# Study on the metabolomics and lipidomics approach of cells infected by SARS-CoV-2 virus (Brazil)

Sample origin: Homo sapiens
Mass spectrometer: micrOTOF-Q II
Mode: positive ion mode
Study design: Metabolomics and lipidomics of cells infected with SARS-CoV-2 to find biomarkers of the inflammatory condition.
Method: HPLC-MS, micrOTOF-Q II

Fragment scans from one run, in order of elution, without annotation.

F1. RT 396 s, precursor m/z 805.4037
pk 271.1370 15 | pk 313.2357 17 | pk 316.1205 34 | pk 368.1292 23 | pk 385.1595 15 | pk 386.1350 16 | pk 387.3043 21 | pk 394.9850 25 | pk 416.2109 20 | pk 430.1943 21 | pk 435.5359 15 | pk 514.2331 19 | pk 526.2158 17 | pk 545.0547 15 | pk 559.9795 19 | pk 561.2285 39 | pk 566.2679 23 | pk 647.3062 15 | pk 656.2873 16 | pk 674.3018 26 | pk 692.0046 20 | pk 805.4000 100

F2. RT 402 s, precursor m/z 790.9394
pk 114.0847 52 | pk 120.0822 48 | pk 129.0983 100 | pk 259.0937 37 | pk 274.1052 42 | pk 282.1730 34 | pk 296.1631 33 | pk 298.1162 35 | pk 300.2195 39 | pk 329.2144 39 | pk 341.1656 34 | pk 370.0570 34 | pk 387.1693 32 | pk 428.1320 39 | pk 449.1987 31 | pk 505.3314 38 | pk 511.1930 32 | pk 566.4361 39 | pk 567.9692 35 | pk 570.3384 40 | pk 657.3645 36 | pk 723.4155 36

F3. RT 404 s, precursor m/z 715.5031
pk 91.0465 7 | pk 101.0671 6 | pk 103.0507 10 | pk 110.0705 27 | pk 114.0509 6 | pk 115.0816 8 | pk 119.0471 6 | pk 120.0797 100 | pk 121.0815 9 | pk 129.1012 8 | pk 136.0746 13 | pk 258.1562 4 | pk 288.1281 12 | pk 289.1453 5 | pk 295.1612 25 | pk 296.1572 6 | pk 301.1304 6 | pk 381.1415 4 | pk 382.1990 8 | pk 469.1886 5 | pk 496.1819 11 | pk 624.3118 5

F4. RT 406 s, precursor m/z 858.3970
pk 110.0673 21 | pk 120.0766 100 | pk 136.0756 28 | pk 138.0727 21 | pk 282.2516 25 | pk 297.1265 25 | pk 314.8382 19 | pk 382.1835 38 | pk 422.7215 20 | pk 429.2229 19 | pk 435.1952 19 | pk 477.2316 19 | pk 512.2905 21 | pk 633.2222 20 | pk 737.9453 18 | pk 740.5819 19 | pk 782.3284 20 | pk 796.3719 27 | pk 796.7427 20 | pk 818.9882 21 | pk 822.1854 20 | pk 829.9375 18

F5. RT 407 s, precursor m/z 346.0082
pk 95.0468 12 | pk 97.0677 23 | pk 102.0513 11 | pk 111.0971 25 | pk 111.9695 12 | pk 112.0981 73 | pk 113.1104 12 | pk 114.9715 15 | pk 116.9935 10 | pk 120.0954 10 | pk 124.9891 12 | pk 127.9956 9 | pk 142.0180 9 | pk 154.0248 9 | pk 202.0038 9 | pk 256.0487 9 | pk 258.0300 20 | pk 299.0447 12 | pk 302.0264 100 | pk 302.9243 9 | pk 303.0246 28 | pk 346.0057 10

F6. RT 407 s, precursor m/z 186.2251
pk 110.9833 11 | pk 127.0938 9 | pk 130.1571 100 | pk 133.1665 8 | pk 186.2230 18

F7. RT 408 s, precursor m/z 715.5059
pk 101.0676 6 | pk 103.0572 9 | pk 110.0688 31 | pk 115.0884 10 | pk 120.0799 100 | pk 121.0836 5 | pk 129.0958 6 | pk 136.0825 5 | pk 182.0915 5 | pk 284.0879 6 | pk 288.1304 8 | pk 290.1242 6 | pk 295.1662 26 | pk 305.1584 4 | pk 364.1723 4 | pk 382.2032 7 | pk 460.2154 6 | pk 479.1451 6 | pk 496.1956 6 | pk 503.7357 6 | pk 529.2656 6 | pk 605.2474 6

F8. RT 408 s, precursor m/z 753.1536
pk 101.0648 13 | pk 110.0695 24 | pk 119.0445 9 | pk 120.0819 100 | pk 121.0826 20 | pk 129.0960 18 | pk 136.0759 18 | pk 160.0581 7 | pk 173.1264 7 | pk 293.0999 9 | pk 295.1619 24 | pk 296.1722 9 | pk 327.1791 11 | pk 331.2014 7 | pk 356.1729 7 | pk 365.1292 8 | pk 382.2092 21 | pk 409.2368 9 | pk 514.2079 9 | pk 524.1960 8 | pk 564.2333 9 | pk 588.2699 10

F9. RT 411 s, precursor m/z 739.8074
pk 110.0716 33 | pk 115.0894 39 | pk 120.0790 81 | pk 129.1012 59 | pk 272.1660 43 | pk 288.1368 22 | pk 293.1033 43 | pk 306.1469 27 | pk 327.1951 23 | pk 334.2645 23 | pk 338.1685 45 | pk 346.0172 32 | pk 364.1319 25 | pk 367.9885 30 | pk 375.2083 28 | pk 451.2434 24 | pk 452.2640 34 | pk 538.2967 100 | pk 539.2855 24 | pk 685.3701 28 | pk 685.5139 24 | pk 733.0694 23

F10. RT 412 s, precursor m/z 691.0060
pk 110.0715 61 | pk 113.1204 30 | pk 120.0806 50 | pk 127.0529 26 | pk 173.0940 24 | pk 315.0836 46 | pk 316.0799 32 | pk 321.3405 25 | pk 322.1549 25 | pk 347.0178 100 | pk 358.1873 38 | pk 366.1680 28 | pk 373.1394 26 | pk 444.2392 35 | pk 460.0069 28 | pk 563.7953 29 | pk 580.2728 25 | pk 629.3047 26 | pk 645.0386 37 | pk 647.0374 72 | pk 648.0610 31 | pk 659.3011 25

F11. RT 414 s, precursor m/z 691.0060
pk 94.0681 41 | pk 98.0840 37 | pk 110.0748 64 | pk 120.0772 43 | pk 127.0367 47 | pk 129.0974 50 | pk 287.1209 38 | pk 303.0320 100 | pk 315.0624 61 | pk 334.2161 46 | pk 346.0151 65 | pk 402.1837 43 | pk 419.0038 38 | pk 434.1869 47 | pk 492.2727 52 | pk 500.0827 45 | pk 529.9887 47 | pk 603.0314 49 | pk 647.0165 77 | pk 648.0340 65 | pk 649.0157 44 | pk 691.0057 42

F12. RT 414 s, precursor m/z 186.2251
pk 128.1459 4 | pk 130.1597 100 | pk 131.1628 12 | pk 186.2225 20
